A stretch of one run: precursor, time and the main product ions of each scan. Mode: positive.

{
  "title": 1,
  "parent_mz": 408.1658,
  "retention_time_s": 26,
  "peaks": [[87.045,1],[200.124,1],[228.095,1],[246.132,2],[264.126,1],[265.127,1],[274.108,1],[290.141,1],[292.159,1],[304.118,3],[322.127,15],[323.130,2],[360.142,2],[362.160,1],[378.153,2],[390.156,3],[406.162,1],[408.166,100]]
}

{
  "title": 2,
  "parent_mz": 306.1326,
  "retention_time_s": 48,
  "peaks": [[125.021,7],[146.059,10],[162.092,8],[163.101,11],[196.100,6],[205.093,6],[206.115,8],[234.111,7],[248.128,12],[276.117,7],[306.135,100]]
}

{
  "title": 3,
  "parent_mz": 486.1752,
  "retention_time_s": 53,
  "peaks": [[123.045,8],[147.045,3],[165.054,6],[304.117,2],[322.130,24],[323.131,7],[486.177,100]]
}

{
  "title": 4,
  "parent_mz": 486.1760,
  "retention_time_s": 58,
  "peaks": [[119.048,2],[123.044,6],[146.059,1],[147.045,4],[163.041,1],[165.055,4],[166.060,1],[188.070,6],[205.098,1],[304.116,2],[305.123,1],[322.129,44],[323.133,7],[324.138,1],[380.135,1],[468.172,1],[486.175,100]]
}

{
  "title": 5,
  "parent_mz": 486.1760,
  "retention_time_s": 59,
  "peaks": [[119.050,4],[123.044,8],[147.043,5],[148.047,1],[163.039,1],[165.055,6],[166.056,1],[188.071,5],[206.101,1],[274.104,1],[304.116,3],[322.063,1],[322.128,49],[323.131,10],[324.139,1],[468.164,2],[469.167,1],[486.176,100]]
}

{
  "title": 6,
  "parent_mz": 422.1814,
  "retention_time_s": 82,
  "peaks": [[274.107,2],[279.139,2],[304.119,2],[322.128,11],[323.132,2],[389.171,2],[404.172,4],[405.165,2],[422.182,100]]
}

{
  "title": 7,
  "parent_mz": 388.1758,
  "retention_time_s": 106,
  "peaks": [[119.052,9],[121.067,10],[123.045,21],[147.043,12],[165.053,14],[178.085,13],[224.128,95],[225.133,7],[388.175,100]]
}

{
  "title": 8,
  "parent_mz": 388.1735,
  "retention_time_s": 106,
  "peaks": [[95.048,4],[119.048,8],[123.046,20],[140.067,4],[147.043,13],[160.076,6],[165.052,5],[178.085,8],[206.121,6],[224.127,100],[225.130,12],[388.175,89]]
}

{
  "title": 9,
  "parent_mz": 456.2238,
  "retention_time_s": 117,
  "peaks": [[180.105,3],[258.146,5],[294.170,17],[295.173,4],[456.222,100]]
}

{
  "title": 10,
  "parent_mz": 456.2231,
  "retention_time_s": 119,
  "peaks": [[258.148,5],[294.173,18],[365.050,9],[456.225,100]]
}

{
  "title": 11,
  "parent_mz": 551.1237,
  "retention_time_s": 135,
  "peaks": [[138.063,2],[145.030,2],[163.040,26],[164.043,3],[195.088,66],[196.089,7],[287.054,3],[287.111,100],[288.113,17],[289.120,4],[377.088,2],[429.076,3],[549.189,4]]
}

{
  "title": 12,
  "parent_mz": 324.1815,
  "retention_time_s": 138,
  "peaks": [[160.075,13],[163.040,6],[177.057,9],[178.090,7],[224.128,26],[260.132,10],[261.132,8],[278.142,8],[324.181,100]]
}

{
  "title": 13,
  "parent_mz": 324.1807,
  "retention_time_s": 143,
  "peaks": [[130.066,4],[148.074,3],[160.075,13],[161.079,2],[176.106,1],[178.086,13],[179.091,2],[206.119,3],[224.128,31],[225.133,4],[230.116,4],[260.127,8],[261.136,2],[276.161,2],[278.137,9],[279.144,2],[306.168,6],[324.181,100]]
}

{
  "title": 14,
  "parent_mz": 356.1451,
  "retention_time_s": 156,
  "peaks": [[136.084,5],[154.096,7],[163.040,17],[226.119,28],[244.125,5],[266.117,6],[284.123,18],[356.145,100]]
}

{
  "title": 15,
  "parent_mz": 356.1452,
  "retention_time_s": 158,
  "peaks": [[113.023,5],[135.046,4],[136.088,10],[148.074,4],[154.102,5],[163.039,12],[208.113,5],[226.117,17],[244.130,8],[284.124,25],[285.102,4],[356.146,100]]
}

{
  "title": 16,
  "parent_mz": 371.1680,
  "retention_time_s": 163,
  "peaks": [[203.054,5],[371.168,100]]
}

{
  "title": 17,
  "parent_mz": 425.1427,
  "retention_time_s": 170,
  "peaks": [[144.081,7],[162.092,40],[163.093,7],[180.104,7],[204.099,11],[264.160,18],[306.169,11],[324.145,54],[325.150,10],[352.110,8],[425.142,100]]
}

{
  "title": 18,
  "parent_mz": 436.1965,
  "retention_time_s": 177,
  "peaks": [[113.022,1],[131.048,3],[163.077,1],[166.064,1],[181.088,1],[185.041,2],[201.036,1],[202.061,1],[274.112,1],[293.160,1],[304.121,2],[322.128,11],[323.131,2],[337.188,1],[364.175,1],[418.187,2],[419.196,1],[436.197,100]]
}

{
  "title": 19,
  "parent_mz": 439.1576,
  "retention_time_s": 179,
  "peaks": [[185.043,7],[202.061,10],[203.048,4],[259.087,5],[322.127,12],[323.131,3],[418.196,3],[436.195,93],[437.200,34],[439.158,100]]
}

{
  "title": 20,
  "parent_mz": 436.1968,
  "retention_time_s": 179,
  "peaks": [[107.048,4],[123.041,4],[131.047,6],[148.053,4],[163.037,7],[181.086,4],[185.043,5],[202.063,5],[237.029,5],[243.083,6],[322.134,4],[436.195,100]]
}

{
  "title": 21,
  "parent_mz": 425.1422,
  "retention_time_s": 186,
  "peaks": [[162.093,9],[264.125,6],[264.161,37],[265.167,9],[293.095,5],[425.141,100]]
}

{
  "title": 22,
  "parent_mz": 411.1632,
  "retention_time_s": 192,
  "peaks": [[163.036,1],[249.111,3],[409.183,15],[411.163,100]]
}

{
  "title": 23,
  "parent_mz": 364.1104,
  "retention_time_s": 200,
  "peaks": [[103.055,21],[104.060,6],[131.050,100],[132.053,9],[147.046,14],[163.076,16],[170.998,10],[179.072,6],[189.007,11],[200.044,7],[201.008,18],[219.017,29],[237.028,46],[255.038,11],[261.027,13],[264.124,12],[279.039,64],[280.044,9]]
}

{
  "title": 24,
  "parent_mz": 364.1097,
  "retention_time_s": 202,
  "peaks": [[103.055,35],[131.049,100],[132.054,10],[147.043,6],[158.998,8],[163.074,16],[189.009,6],[201.008,26],[213.009,6],[219.018,54],[237.027,70],[238.030,7],[255.036,19],[261.029,23],[264.126,9],[279.039,98],[280.038,8],[297.111,7]]
}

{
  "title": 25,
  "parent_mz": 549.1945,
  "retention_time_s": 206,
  "peaks": [[141.128,5],[189.052,12],[209.152,8],[279.041,6],[297.111,5],[301.104,12],[302.112,8],[347.093,7],[351.143,5],[352.111,8],[353.110,8],[365.104,9],[387.139,21],[388.144,8],[546.244,5],[547.185,9],[547.240,8],[549.196,100]]
}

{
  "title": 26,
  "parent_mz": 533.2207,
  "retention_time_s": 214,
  "peaks": [[163.074,2],[177.166,1],[203.052,1],[209.114,1],[347.096,27],[348.098,4],[371.168,100],[372.171,22],[373.175,3],[387.134,1],[405.143,1],[531.184,5],[533.218,47]]
}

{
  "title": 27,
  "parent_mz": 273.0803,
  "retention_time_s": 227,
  "peaks": [[98.977,35],[116.987,18],[121.065,11],[128.984,11],[133.066,20],[134.994,9],[135.081,12],[145.065,100],[146.069,17],[153.006,8],[158.997,23],[159.033,12],[163.073,15],[165.092,8],[177.008,15],[177.043,11],[195.054,20],[219.053,13]]
}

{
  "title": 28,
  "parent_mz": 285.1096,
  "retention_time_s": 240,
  "peaks": [[121.030,37],[147.044,25],[153.019,100],[165.018,37],[258.055,34],[259.065,33]]
}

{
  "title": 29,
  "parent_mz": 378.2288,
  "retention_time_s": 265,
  "peaks": [[107.050,1],[133.068,2],[144.082,18],[162.091,48],[163.045,2],[163.095,4],[258.149,11],[264.162,7],[276.104,2],[276.159,100],[277.162,17],[278.165,3],[294.169,2],[378.229,90]]
}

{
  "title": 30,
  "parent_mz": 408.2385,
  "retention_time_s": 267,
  "peaks": [[128.065,3],[153.055,8],[157.065,3],[160.075,10],[163.074,3],[174.094,5],[188.107,6],[192.101,9],[206.118,25],[207.119,5],[209.110,3],[260.127,6],[288.161,14],[306.168,100],[307.173,33],[308.181,5],[406.266,5],[408.237,89]]
}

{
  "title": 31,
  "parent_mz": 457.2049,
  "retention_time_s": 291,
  "peaks": [[127.040,4],[283.080,9],[285.061,5],[287.108,9],[313.161,6],[345.079,35],[346.075,5],[347.097,6],[347.139,4],[355.169,5],[389.152,4],[395.202,9],[457.206,100]]
}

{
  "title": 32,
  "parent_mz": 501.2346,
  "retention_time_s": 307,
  "peaks": [[97.032,1],[109.030,1],[127.039,3],[145.047,1],[187.060,2],[213.092,1],[231.055,1],[254.058,1],[261.111,1],[269.081,100],[270.084,18],[271.083,3],[299.055,65],[300.058,10],[301.064,1],[341.063,2]]
}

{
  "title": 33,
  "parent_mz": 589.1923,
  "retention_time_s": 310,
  "peaks": [[131.049,7],[133.066,5],[135.080,10],[145.064,4],[147.067,5],[161.061,5],[163.075,20],[179.070,5],[181.087,28],[199.096,5],[229.108,4],[247.119,6],[269.081,100],[270.085,18],[291.061,4],[309.131,4],[327.142,12],[453.117,11]]
}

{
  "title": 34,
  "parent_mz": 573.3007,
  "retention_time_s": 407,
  "peaks": [[85.103,1],[98.983,3],[109.104,2],[137.133,1],[155.011,12],[173.021,3],[239.238,4],[240.242,1],[261.038,4],[285.077,10],[286.080,3],[313.274,100],[314.278,21],[315.278,2],[317.062,3],[335.073,2],[393.245,2]]
}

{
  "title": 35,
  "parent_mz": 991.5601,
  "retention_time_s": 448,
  "peaks": [[333.238,2],[335.259,5],[486.251,3],[486.757,3],[515.322,2],[609.444,4],[610.453,7],[611.455,4],[697.342,3],[989.542,6],[991.560,100]]
}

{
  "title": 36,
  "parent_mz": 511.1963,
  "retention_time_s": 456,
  "peaks": [[137.097,31],[161.064,4],[165.091,100],[166.095,10],[198.012,5],[212.031,5],[213.040,58],[214.042,6],[347.112,42],[348.121,8]]
}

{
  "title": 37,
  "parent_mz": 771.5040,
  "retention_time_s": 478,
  "peaks": [[109.103,7],[121.097,4],[184.074,19],[213.163,6],[475.173,5],[501.361,6],[517.402,5],[518.413,5],[591.446,8],[592.453,5],[608.444,4],[609.359,5],[609.450,100],[610.455,38],[611.466,13],[736.491,5],[769.405,12],[771.500,26]]
}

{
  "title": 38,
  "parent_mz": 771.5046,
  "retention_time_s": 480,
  "peaks": [[135.115,4],[145.103,4],[184.074,10],[211.152,4],[517.405,8],[541.385,5],[591.440,10],[592.443,4],[609.451,100],[610.454,43],[611.459,14],[717.483,4],[769.401,7],[771.504,37]]
}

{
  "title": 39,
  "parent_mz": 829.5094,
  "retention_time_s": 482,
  "peaks": [[159.118,2],[184.074,6],[313.279,2],[335.255,3],[535.285,9],[536.290,3],[569.451,3],[570.453,3],[827.500,4],[829.506,100]]
}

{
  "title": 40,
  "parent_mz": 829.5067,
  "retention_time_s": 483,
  "peaks": [[184.075,6],[275.206,2],[519.302,2],[535.291,14],[536.293,3],[569.457,2],[827.490,5],[829.505,100]]
}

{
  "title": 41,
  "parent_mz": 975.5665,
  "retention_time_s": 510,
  "peaks": [[259.204,2],[260.210,1],[333.242,3],[334.245,1],[335.258,2],[336.262,1],[349.160,1],[487.263,2],[487.766,1],[611.472,1],[612.469,2],[613.472,2],[681.346,3],[682.355,1],[697.349,2],[814.523,1],[975.565,100]]
}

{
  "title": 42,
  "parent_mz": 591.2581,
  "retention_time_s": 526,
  "peaks": [[447.218,2],[461.237,4],[487.241,5],[505.218,3],[529.213,2],[530.224,2],[531.237,9],[532.242,6],[533.253,23],[534.254,7],[589.246,20],[589.429,2],[591.260,100]]
}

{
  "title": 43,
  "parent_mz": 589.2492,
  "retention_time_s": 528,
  "peaks": [[447.219,6],[459.220,3],[460.227,10],[461.232,8],[462.242,3],[473.234,2],[492.252,4],[505.224,10],[506.226,2],[519.238,3],[520.247,2],[533.256,100],[534.260,20],[561.251,3],[564.238,7],[565.280,7],[575.270,2],[589.248,2]]
}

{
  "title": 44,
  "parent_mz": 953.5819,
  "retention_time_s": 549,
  "peaks": [[184.075,4],[314.276,2],[590.497,3],[659.357,2],[697.339,5],[813.509,7],[814.519,2],[953.581,100]]
}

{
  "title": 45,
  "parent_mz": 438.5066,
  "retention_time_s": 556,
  "peaks": [[184.071,5],[242.281,6],[425.298,7],[438.504,100]]
}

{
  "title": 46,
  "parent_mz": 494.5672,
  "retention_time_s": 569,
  "peaks": [[242.285,3],[492.554,4],[494.567,100]]
}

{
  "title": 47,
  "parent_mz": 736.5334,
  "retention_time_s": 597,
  "peaks": [[184.076,1],[264.270,1],[282.280,2],[306.279,2],[482.310,1],[536.502,1],[554.510,2],[555.517,1],[572.525,1],[601.515,1],[736.533,100]]
}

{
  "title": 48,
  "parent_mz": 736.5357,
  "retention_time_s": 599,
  "peaks": [[184.074,5],[306.278,13],[307.284,3],[308.293,2],[597.492,5],[599.506,3],[736.535,100]]
}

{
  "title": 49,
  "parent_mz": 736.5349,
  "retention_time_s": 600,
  "peaks": [[108.084,1],[184.075,2],[306.277,4],[307.294,1],[335.257,1],[597.492,2],[736.534,100]]
}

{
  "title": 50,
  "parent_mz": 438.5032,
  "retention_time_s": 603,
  "peaks": [[184.075,14],[270.316,5],[438.506,100]]
}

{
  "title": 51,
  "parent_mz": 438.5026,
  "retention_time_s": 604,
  "peaks": [[184.073,18],[438.504,100]]
}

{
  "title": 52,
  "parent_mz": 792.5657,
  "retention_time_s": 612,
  "peaks": [[125.000,2],[184.073,100],[185.076,14],[186.077,4],[261.223,2],[335.258,8],[519.296,5],[595.479,2],[605.541,1],[606.551,2],[788.609,1],[789.622,5]]
}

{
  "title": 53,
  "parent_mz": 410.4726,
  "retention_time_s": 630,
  "peaks": [[184.073,12],[410.472,100]]
}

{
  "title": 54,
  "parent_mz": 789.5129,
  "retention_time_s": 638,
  "peaks": [[125.003,1],[184.073,39],[185.075,3],[186.076,1],[335.257,1],[483.300,1],[511.286,6],[512.293,1],[533.273,8],[534.277,3],[535.279,1],[613.484,4],[614.486,1],[786.598,1],[787.540,1],[787.619,1],[787.671,1],[789.512,100]]
}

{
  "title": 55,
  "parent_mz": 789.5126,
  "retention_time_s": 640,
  "peaks": [[125.001,2],[184.073,100],[185.077,6],[190.904,2],[483.287,2],[511.288,4],[533.276,3],[534.267,2],[787.674,2],[789.514,35]]
}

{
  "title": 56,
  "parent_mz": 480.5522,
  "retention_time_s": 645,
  "peaks": [[480.551,100]]
}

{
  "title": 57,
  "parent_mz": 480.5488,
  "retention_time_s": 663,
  "peaks": [[242.282,5],[480.550,100]]
}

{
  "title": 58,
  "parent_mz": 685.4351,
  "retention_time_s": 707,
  "peaks": [[683.439,3],[685.437,100]]
}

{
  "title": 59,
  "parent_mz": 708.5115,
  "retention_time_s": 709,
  "peaks": [[439.205,6],[440.208,4],[495.268,48],[496.267,19],[497.271,5],[551.330,76],[552.332,37],[553.330,5],[607.293,2],[607.393,100],[608.396,42],[609.395,7],[663.348,2],[663.455,78],[664.460,45],[665.453,10],[705.462,3],[708.509,3]]
}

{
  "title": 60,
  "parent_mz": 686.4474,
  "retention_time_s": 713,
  "peaks": [[99.081,4],[539.359,5],[670.795,6],[671.452,5],[686.448,100]]
}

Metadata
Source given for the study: food fermentation metagenome
Instrument: maXis
Study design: Global FoodOmics study of food samples including chocolate, tea, egg, dairy and others from a plate of fermented or ethanol-extracted foods. Runs are different food items analysed by LC-MS/MS, plus solvent blanks and standards. The design is a survey of food types rather than a treatment comparison.
Material: plant
Extract: ethanol
Food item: relief tonics
Method: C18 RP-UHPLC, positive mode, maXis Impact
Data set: GFOP - Food - Plate6 chocolate tea egg
